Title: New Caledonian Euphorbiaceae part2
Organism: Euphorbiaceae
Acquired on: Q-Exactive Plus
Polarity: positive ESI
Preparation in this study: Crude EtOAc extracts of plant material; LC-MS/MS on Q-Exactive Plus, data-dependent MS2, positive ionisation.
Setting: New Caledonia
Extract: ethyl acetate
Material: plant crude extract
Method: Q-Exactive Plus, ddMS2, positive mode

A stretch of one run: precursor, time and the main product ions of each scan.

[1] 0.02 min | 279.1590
strong | 149.023
medium | 65.387, 65.390
weak | 58.536, 59.508, 80.202, 91.551, 136.545, 214.559, 219.058

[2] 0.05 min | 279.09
strong | 64.539, 149.023
medium | 96.768, 111.393, 137.698, 192.372, 279.094
weak | 53.785, 57.979, 148.769, 171.590

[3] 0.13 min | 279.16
strong | 149.023
medium | 65.033, 65.036, 71.086, 74.883, 168.161

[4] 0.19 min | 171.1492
strong | 72.045, 89.071, 171.149
medium | 64.035, 83.086

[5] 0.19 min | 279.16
strong | 149.023
medium | 65.783
weak | 113.240, 113.248, 128.473, 170.937, 172.259, 233.501

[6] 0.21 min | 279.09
strong | 149.023
medium | 116.975, 279.093
weak | 78.872

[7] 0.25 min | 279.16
strong | 149.024
medium | 57.071, 71.905, 219.058
weak | 265.318

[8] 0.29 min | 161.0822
strong | 93.045, 120.056, 161.082
medium | 68.050, 79.029, 95.061, 96.045, 108.056, 111.056, 119.061, 121.064, 134.072, 136.050
weak | 107.061

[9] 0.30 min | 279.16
strong | 149.023
medium | 64.995, 64.998, 65.001, 132.856, 219.056
weak | 105.083, 236.899

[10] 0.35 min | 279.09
strong | 149.023, 279.093
medium | 198.838, 252.199
weak | 62.088, 63.978, 215.087, 237.089

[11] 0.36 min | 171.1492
strong | 72.045, 89.072, 171.149
medium | 83.086

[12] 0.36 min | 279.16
strong | 149.023
medium | 57.071
weak | 59.089, 85.904, 102.960, 150.028

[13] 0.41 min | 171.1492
strong | 72.045, 89.071, 171.149
medium | 83.086, 125.950

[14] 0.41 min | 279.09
strong | 149.023, 279.093
medium | 57.070
weak | 52.028, 174.160

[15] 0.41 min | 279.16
strong | 149.023
medium | 71.086, 208.759

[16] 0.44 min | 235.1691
strong | 179.107, 235.170
medium | 55.946, 57.071

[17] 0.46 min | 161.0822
strong | 64.080, 64.084, 68.050, 93.045, 120.056, 121.064, 161.082
medium | 54.035, 79.030, 92.050, 95.061, 96.045, 119.061, 134.071

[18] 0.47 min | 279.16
strong | 149.023
weak | 116.995, 255.260, 275.812

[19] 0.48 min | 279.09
strong | 64.998, 149.023, 279.094
medium | 57.071, 200.994, 201.046, 219.057

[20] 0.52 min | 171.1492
strong | 72.045, 89.071, 171.149
medium | 83.086

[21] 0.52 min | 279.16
strong | 149.023
medium | 219.057
weak | 190.014, 198.884, 258.253, 269.862

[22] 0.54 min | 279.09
strong | 149.023
medium | 219.058, 279.093
weak | 51.998, 190.170

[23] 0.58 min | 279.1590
strong | 149.023
medium | 57.071, 71.086
weak | 107.863

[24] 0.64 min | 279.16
strong | 149.023
medium | 94.052, 125.956, 172.020

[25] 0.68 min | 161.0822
strong | 68.050, 93.045, 96.045, 119.061, 120.056, 161.083
medium | 54.035, 67.030, 69.045, 95.061, 105.071, 108.056, 121.064, 134.071

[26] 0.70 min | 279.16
strong | 149.023
weak | 71.067, 154.020

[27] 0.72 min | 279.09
strong | 149.024, 279.094
medium | 219.057
weak | 128.936, 186.196

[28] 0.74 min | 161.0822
strong | 68.050, 93.045, 120.056, 121.064, 161.082
medium | 54.034, 64.094, 67.030, 79.029, 95.061, 96.045, 111.055, 119.061, 134.071

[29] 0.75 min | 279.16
strong | 149.023
medium | 71.086, 150.028, 219.058
weak | 92.025, 93.940, 137.068, 225.872, 248.091

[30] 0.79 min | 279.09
strong | 149.023
medium | 150.027, 279.093
weak | 213.045

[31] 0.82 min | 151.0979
strong | 110.071, 111.079, 151.097
medium | 67.029, 68.050, 69.045, 83.061, 84.056, 109.076, 110.083, 124.087, 134.071
weak | 68.033, 82.065

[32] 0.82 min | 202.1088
strong | 161.082
medium | 120.056, 162.088, 179.092, 202.109
weak | 68.050, 79.030, 93.045, 95.061, 119.061, 121.064, 134.071, 175.098

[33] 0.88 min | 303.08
strong | 62.019
medium | 61.011, 63.022, 64.015, 71.930, 72.938, 90.948, 98.976, 161.943, 202.107, 223.945, 224.946, 226.896
weak | 219.018

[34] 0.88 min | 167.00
strong | 79.022, 134.920, 142.967, 157.011
medium | 61.011, 78.014, 115.964, 115.984, 116.909, 139.000, 141.016, 143.967, 150.951, 152.930

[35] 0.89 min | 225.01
strong | 62.019, 165.007
medium | 55.935, 61.011, 64.015, 71.930, 72.938, 90.948, 118.925, 134.956, 137.012, 146.996, 150.951, 183.018

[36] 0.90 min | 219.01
strong | 134.956, 150.951, 157.011, 159.007, 192.962
medium | 61.011, 152.967, 158.014, 174.952, 178.946, 196.957, 201.000, 219.010
weak | 158.953

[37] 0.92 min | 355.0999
strong | 64.096, 192.039, 355.100
medium | 193.047, 324.081
weak | 75.920, 80.987, 177.014, 185.042, 234.989, 251.914, 282.212

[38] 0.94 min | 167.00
strong | 79.022, 134.920, 142.967, 157.011
medium | 61.011, 78.014, 88.953, 90.948, 116.909, 120.081, 139.000, 141.016, 143.967, 152.930

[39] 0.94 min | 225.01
strong | 62.019, 165.007
medium | 55.935, 61.011, 71.930, 72.938, 90.948, 118.925, 134.956, 137.012, 146.996, 155.023, 178.945, 183.017

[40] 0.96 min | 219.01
strong | 157.011, 159.006, 192.962
medium | 61.011, 134.956, 150.951, 152.967, 158.014, 174.951, 178.946, 200.999, 219.009
weak | 79.021, 139.000

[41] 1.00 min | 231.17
strong | 114.092
medium | 55.055, 85.980, 131.118, 213.160, 214.144
weak | 61.011, 83.050, 96.081, 101.060, 115.095

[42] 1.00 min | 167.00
strong | 134.920, 142.967, 157.011
medium | 61.011, 78.014, 79.022, 88.953, 90.948, 116.909, 120.081, 139.000, 141.016, 143.967, 152.930

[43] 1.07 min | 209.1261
strong | 185.928, 203.938, 209.126
medium | 61.011, 79.022, 81.070, 134.920, 145.068, 152.930, 167.954, 184.969, 185.965, 186.928
weak | 168.916

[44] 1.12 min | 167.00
strong | 134.920, 142.967, 157.011
medium | 61.011, 71.930, 78.014, 79.022, 88.953, 116.909, 120.081, 139.000, 141.016, 143.967, 152.930

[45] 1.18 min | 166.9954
strong | 134.920, 142.967, 157.011
medium | 61.011, 79.022, 88.953, 90.948, 116.909, 139.000, 141.016, 143.967, 149.023, 152.930, 166.995

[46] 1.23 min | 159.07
strong | 55.935, 106.992, 125.003, 128.951, 135.945
medium | 72.938, 88.969, 90.948, 97.008, 107.951, 113.964, 114.972, 146.961, 153.956

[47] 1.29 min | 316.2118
strong | 216.123
medium | 85.065, 102.092, 115.039, 123.117, 159.065, 176.092, 217.127, 316.211
weak | 57.070, 84.081, 99.044, 144.065

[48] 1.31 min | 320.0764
strong | 126.055, 138.055, 153.018, 177.018
medium | 166.049, 167.034, 168.065, 194.045, 195.029, 246.075, 257.044, 274.070, 302.065, 320.076

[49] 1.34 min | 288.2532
strong | 102.092, 288.253
medium | 62.061, 69.070, 202.180
weak | 85.065, 123.044, 123.117, 128.107, 184.169, 229.037

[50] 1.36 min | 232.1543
strong | 114.091
medium | 55.055, 132.102, 214.144
weak | 69.070, 83.050, 96.081, 101.060, 115.076, 115.095

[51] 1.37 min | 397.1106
strong | 192.039, 397.110
medium | 193.047
weak | 79.022, 99.973, 177.015, 227.051, 260.304, 300.065, 366.094

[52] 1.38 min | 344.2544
strong | 114.092, 227.175
medium | 96.081, 131.118, 228.159, 244.202, 326.243, 327.226
weak | 89.060, 115.095, 214.143, 226.192

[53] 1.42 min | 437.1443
strong | 71.050, 85.029, 123.044, 139.039
medium | 57.034, 129.055, 147.044, 151.039, 163.039, 165.055, 181.049, 205.050, 231.065, 249.075

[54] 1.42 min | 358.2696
strong | 114.092, 227.175, 228.159
medium | 96.081, 131.118, 132.102, 209.165, 245.186, 340.260, 341.242, 358.269
weak | 114.055, 115.095

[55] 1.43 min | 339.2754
strong | 339.275
medium | 96.081, 114.092, 209.165, 227.175
weak | 69.070, 113.108, 131.118, 226.192, 322.248

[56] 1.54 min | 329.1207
strong | 64.033, 64.037, 329.120
medium | 61.011, 74.952, 115.124, 116.025, 212.109, 249.093, 325.847
weak | 81.884

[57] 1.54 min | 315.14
strong | 237.091, 265.086, 266.090
medium | 205.065, 233.060, 238.094, 282.088, 297.112, 298.115
weak | 206.068, 234.064, 250.062, 267.094, 283.092

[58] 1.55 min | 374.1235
strong | 123.044, 177.055, 205.049, 217.050
medium | 114.091, 147.044, 163.039, 175.039, 189.054, 201.055, 222.076, 225.885, 229.050, 311.091

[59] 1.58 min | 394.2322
strong | 394.231
medium | 266.184
weak | 188.989, 220.907, 236.042, 238.198, 253.225, 334.855, 377.207

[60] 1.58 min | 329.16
strong | 237.091, 265.086, 266.089
medium | 205.065, 233.060, 238.094, 282.088, 297.112, 298.115
weak | 234.064, 253.086, 267.093, 283.092

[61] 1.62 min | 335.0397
strong | 141.018, 153.018, 243.029, 271.023, 289.034
medium | 157.013, 183.029, 195.029, 215.034, 217.050, 233.044, 245.044, 261.039, 317.028

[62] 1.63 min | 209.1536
strong | 125.096, 149.096, 151.112, 209.153
medium | 55.055, 83.050, 97.102, 107.086, 121.101, 149.132, 153.091, 163.148, 191.143, 203.938

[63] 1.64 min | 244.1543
strong | 85.065, 113.060, 114.092
medium | 132.102
weak | 115.095, 166.995, 185.006

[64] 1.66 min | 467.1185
strong | 69.034, 71.050, 85.029, 139.039, 153.018, 195.029
medium | 129.054, 149.023, 165.018, 219.028, 245.044, 263.055, 275.056, 303.049

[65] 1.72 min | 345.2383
strong | 114.091, 228.159
medium | 96.081, 132.102, 137.060, 227.175, 245.185, 327.227
weak | 69.070, 101.060, 115.075, 214.145, 229.162

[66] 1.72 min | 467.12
strong | 69.034, 71.050, 85.029, 139.039, 153.018, 195.029, 219.029, 245.044
medium | 63.916, 149.023, 165.018, 263.054, 275.054, 317.066

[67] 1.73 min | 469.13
strong | 317.084, 469.131
medium | 69.034, 71.050, 85.029, 123.044, 153.018, 175.036, 195.028, 196.032, 229.068, 318.086, 337.089
weak | 72.053

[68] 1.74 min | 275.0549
strong | 149.024, 229.050, 247.061
medium | 150.032, 201.055, 257.045, 275.056
weak | 121.029, 165.019, 173.060, 183.045, 205.050, 230.053, 248.064

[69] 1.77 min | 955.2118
strong | 489.100
medium | 85.029, 169.047, 343.042, 490.104, 591.040, 609.049, 627.058
weak | 229.815, 344.042, 361.041, 501.026

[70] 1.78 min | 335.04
strong | 153.018, 243.029, 261.039, 271.024, 289.034
medium | 141.018, 195.029, 215.034, 215.128, 217.050, 233.044, 245.045, 317.029, 335.040

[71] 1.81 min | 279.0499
strong | 177.055, 205.049, 233.044
medium | 68.998, 125.023, 139.039, 149.023, 153.018, 163.039, 187.039, 189.055, 191.034, 215.034, 261.039

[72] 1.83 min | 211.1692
strong | 95.086, 109.101, 135.117
medium | 69.070, 81.070, 83.050, 107.086, 119.086, 123.081, 123.117, 133.101, 137.096, 151.148, 175.148

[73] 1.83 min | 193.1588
strong | 95.086, 107.086, 109.101, 119.086, 121.101, 123.081, 133.101, 135.117, 137.096, 175.148, 193.159
medium | 69.070, 83.050, 149.132

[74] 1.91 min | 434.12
strong | 283.060, 284.064, 313.070, 314.074, 337.070
medium | 295.060, 309.075, 323.091, 324.094, 338.074, 349.071, 350.074, 361.070, 379.081

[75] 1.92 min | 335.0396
strong | 233.044, 245.044, 261.039, 273.039, 289.034
medium | 153.018, 205.050, 217.049, 221.045, 232.036, 262.042, 288.022, 290.038, 291.050

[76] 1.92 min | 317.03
strong | 233.044, 261.039, 289.034, 317.029
medium | 191.034, 199.133, 205.049, 243.028, 262.042, 290.040
weak | 153.018, 215.035, 271.024

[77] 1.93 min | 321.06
strong | 139.039, 149.023, 153.018, 247.060
medium | 64.072, 154.021, 166.021, 167.034, 195.029, 229.049, 246.048, 257.043, 274.043, 275.055

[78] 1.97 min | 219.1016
strong | 174.067, 189.091, 201.091, 219.101
medium | 129.070, 131.086, 141.070, 157.011, 157.065, 159.007, 159.080, 169.064, 175.075, 186.067

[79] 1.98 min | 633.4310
strong | 633.431
weak | 99.113, 129.114, 150.992

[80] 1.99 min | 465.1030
strong | 303.049
medium | 85.029, 304.054
weak | 81.034, 169.128, 303.083, 319.045, 319.663, 320.987, 378.192

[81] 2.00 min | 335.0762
strong | 149.023, 153.018, 257.044, 261.075
medium | 153.054, 167.034, 181.049, 195.029, 229.049, 233.044, 243.065, 246.052, 289.070
weak | 258.051

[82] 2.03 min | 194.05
strong | 133.028, 178.026, 194.053
medium | 134.031, 135.044, 137.060, 145.028, 149.060, 165.054, 166.995, 167.034, 177.055, 179.029, 185.006

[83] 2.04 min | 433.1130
strong | 69.034, 123.044, 165.018, 219.029, 245.044
medium | 183.029, 203.034, 263.054, 271.061, 283.060, 297.075, 313.070, 323.091, 325.070

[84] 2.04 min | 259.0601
strong | 149.023, 231.065
medium | 185.060, 213.055, 232.068, 241.049, 259.060
weak | 121.028, 150.027

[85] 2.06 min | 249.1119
strong | 131.086, 159.081, 187.075, 204.078, 249.112
medium | 129.070, 143.086, 157.065, 161.096, 171.080, 189.091, 199.075, 216.078, 231.102

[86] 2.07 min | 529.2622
strong | 529.262
medium | 335.095
weak | 275.074, 397.219

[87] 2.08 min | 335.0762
strong | 149.023, 153.018, 153.055, 195.029, 261.076
medium | 139.039, 141.055, 167.034, 177.018, 181.049, 229.050, 233.045, 257.044, 289.070

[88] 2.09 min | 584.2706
strong | 249.112
medium | 63.993, 114.092, 187.076, 209.165, 219.102, 228.160, 250.116
weak | 71.050, 85.029, 96.081, 227.175, 233.116, 566.428

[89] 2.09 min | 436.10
strong | 303.050, 304.053
medium | 73.029
weak | 61.029, 305.055

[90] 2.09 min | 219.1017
strong | 159.081, 174.068, 189.091, 201.091, 219.102
medium | 129.070, 131.086, 141.070, 157.065, 158.073, 159.006, 169.065, 175.075, 186.068

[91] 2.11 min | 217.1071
strong | 111.044, 155.070, 173.081
medium | 55.055, 83.050, 87.045, 89.060, 101.060, 127.075, 129.055, 156.074, 157.011, 217.107
weak | 85.065
